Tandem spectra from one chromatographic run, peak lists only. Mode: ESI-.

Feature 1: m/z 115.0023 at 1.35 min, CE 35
71.0123	100
71.0488	13
115.0024	12
68.9944	8
59.0122	6

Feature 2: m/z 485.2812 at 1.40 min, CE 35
485.2812	100
53.9214	5
53.9185	1
469.2489	1

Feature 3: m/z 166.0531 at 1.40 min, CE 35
166.0530	100
79.9559	36
68.9943	5
80.9637	3

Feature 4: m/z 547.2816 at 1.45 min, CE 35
485.2811	100
53.9214	5

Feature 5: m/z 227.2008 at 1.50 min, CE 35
227.2008	100
227.1638	1
227.2487	1
227.1172	1

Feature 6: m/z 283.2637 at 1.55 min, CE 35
283.2635	100
283.3145	1
283.1972	1
283.1240	1

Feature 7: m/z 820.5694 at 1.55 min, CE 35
281.2479	100
255.2323	93
124.9995	49
78.9576	23
152.9946	10
179.0102	8
163.0152	7
253.2166	6
282.2517	3
283.2603	2
254.2204	2
181.0259	2
182.0575	2
195.1379	2
122.9838	2

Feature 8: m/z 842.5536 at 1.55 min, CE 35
255.2323	100
303.2322	38
124.9995	20
78.9576	14
152.9945	10
253.2169	6
259.2424	4
279.2328	4
165.0910	4
179.0104	3
317.2485	3
181.0260	3
305.2470	3
168.0418	2
163.0154	2
122.9835	2
59.0125	2

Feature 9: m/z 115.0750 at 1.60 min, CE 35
71.0125	100
115.0750	39
68.9942	10
71.0487	6
77.0727	6
107.0323	6

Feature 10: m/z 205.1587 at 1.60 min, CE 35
205.1587	100
205.2349	1
205.1174	1
205.0924	1
205.0699	1

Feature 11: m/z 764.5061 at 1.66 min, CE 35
227.2008	100
253.2165	88
124.9994	54
78.9576	28
255.2324	14
152.9946	9
281.2478	9
179.0102	9
225.1854	8
163.0152	8
303.2320	6
96.9681	3
122.9835	3
182.0573	2
181.0261	2

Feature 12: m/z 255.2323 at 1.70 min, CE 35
255.2321	100
255.1257	1
255.2776	1
255.3233	1
255.2027	1

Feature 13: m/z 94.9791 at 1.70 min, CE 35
76.9686	100
94.9791	75

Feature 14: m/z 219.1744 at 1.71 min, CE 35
219.1746	100
219.1395	1
219.0909	1
219.2200	1
219.2706	1
219.2474	1

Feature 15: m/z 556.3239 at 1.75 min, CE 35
255.2322	100
152.9945	66
78.9576	35
124.9995	22
180.0180	9
409.2349	7
96.9682	6
163.0152	5
111.9553	5
179.0102	4
464.2772	4
110.9841	3
435.2507	3
171.0051	3
151.0152	3
238.0845	2
136.9995	2
419.2564	2

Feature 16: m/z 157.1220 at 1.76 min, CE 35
157.1221	100
113.0595	2

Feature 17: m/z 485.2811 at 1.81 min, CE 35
485.2812	100
53.9214	5
53.9185	1
469.2491	1

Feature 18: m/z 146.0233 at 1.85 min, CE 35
139.8292	100
59.0125	95
51.0350	78
63.0823	68
57.0030	65

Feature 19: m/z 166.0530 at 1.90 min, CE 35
81.9517	100
125.0959	18
137.9576	9
54.9278	9
139.1741	8
71.0128	8

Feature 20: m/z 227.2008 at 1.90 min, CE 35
227.2009	100
209.1651	3

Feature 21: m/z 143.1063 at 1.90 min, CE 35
143.1063	100
99.0436	1

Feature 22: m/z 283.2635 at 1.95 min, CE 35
283.2631	100
283.3809	1
283.1270	1
283.1998	1

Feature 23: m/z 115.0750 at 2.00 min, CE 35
115.0750	100
71.0123	1

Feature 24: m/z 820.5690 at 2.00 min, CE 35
281.2478	100
255.2322	94
124.9995	47
78.9576	23
152.9944	10
179.0100	9
163.0152	7
253.2166	5
282.2508	2
181.0259	2
283.2628	2
195.1379	2
182.0575	2

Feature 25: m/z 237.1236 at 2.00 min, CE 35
237.1236	100
89.0423	22
193.1336	16
88.0390	16
166.0531	9
147.0438	3
148.0475	2
164.0704	1
90.0457	1
165.0740	1
59.0123	1
193.1064	1
78.9575	1
150.1274	1
191.1182	1
137.0701	1
80.9637	1
124.0753	1

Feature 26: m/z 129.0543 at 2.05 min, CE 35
58.9924	100
68.9943	88
129.0543	24
85.0279	11
111.0436	4
83.0488	3
59.9958	3
88.8847	3
52.9814	2

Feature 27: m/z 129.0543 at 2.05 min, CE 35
85.0645	100
87.0436	3
86.0677	3
113.0594	3
85.0435	2

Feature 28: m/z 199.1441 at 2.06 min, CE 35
181.1334	100
128.9954	16
135.0437	5
68.9943	4
182.1368	4
58.9925	4
199.1440	2

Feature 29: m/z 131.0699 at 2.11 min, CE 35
90.9699	100
73.0282	48
75.0436	44
78.9578	32
90.0793	30
107.0343	28
70.0718	25
68.9942	25
91.0212	23

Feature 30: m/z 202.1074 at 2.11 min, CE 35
202.1073	100
130.0860	48
158.1175	39
79.9560	13
114.0911	10
80.9637	9
140.1070	6
106.9795	5
123.0438	4
94.0646	4
71.0124	3
100.9716	2
59.0123	2

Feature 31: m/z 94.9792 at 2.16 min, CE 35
76.9686	100
94.9792	75

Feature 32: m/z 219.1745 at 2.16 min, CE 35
219.1747	100
128.0705	1
172.0604	1

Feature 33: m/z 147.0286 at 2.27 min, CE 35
147.0281	100
87.0073	81
85.0281	70
107.9793	32
130.8407	30
129.0180	27

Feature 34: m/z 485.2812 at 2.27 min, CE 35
485.2813	100
53.9215	5
53.9186	1
469.2520	1

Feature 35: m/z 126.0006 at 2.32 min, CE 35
68.9943	100
58.9925	88
84.9931	12
85.0280	10
79.9558	8
117.1392	5
51.0462	4
64.9497	4

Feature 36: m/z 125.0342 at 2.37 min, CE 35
125.0343	100
83.9899	23
56.9789	9
87.0891	3
57.9428	2

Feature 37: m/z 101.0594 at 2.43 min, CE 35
101.0593	100
56.9944	67
60.9917	37
99.0414	4
61.9868	2
73.0280	2
97.9744	2

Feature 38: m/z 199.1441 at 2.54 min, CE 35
128.9954	100
181.1334	99
68.9943	26
58.9925	20
146.9861	16
135.0435	7
129.9987	4
182.1371	4
199.1441	3
180.9419	3
156.0474	3
141.0236	2

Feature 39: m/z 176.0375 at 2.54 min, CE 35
98.0233	100
128.0340	64
84.0441	40
176.0373	38
56.0368	4
54.9176	4

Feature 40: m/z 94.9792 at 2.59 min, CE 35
76.9686	100
94.9792	74

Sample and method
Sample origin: Mus musculus
Mass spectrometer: Thermo Q Exactive Orbitrap
Study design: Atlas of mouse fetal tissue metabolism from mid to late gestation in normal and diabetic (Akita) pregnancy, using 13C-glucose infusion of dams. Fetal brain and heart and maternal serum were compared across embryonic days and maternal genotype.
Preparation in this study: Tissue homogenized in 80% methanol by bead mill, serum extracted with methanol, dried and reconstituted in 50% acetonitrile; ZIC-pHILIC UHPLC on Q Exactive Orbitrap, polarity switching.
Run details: material: fetal brain; time: embryonic day 18; treatment: 13C-glucose infusion of dam for 3 hours; genotype: Akita diabetic dam; health: diabetic pregnancy (hyperglycemic)
Project: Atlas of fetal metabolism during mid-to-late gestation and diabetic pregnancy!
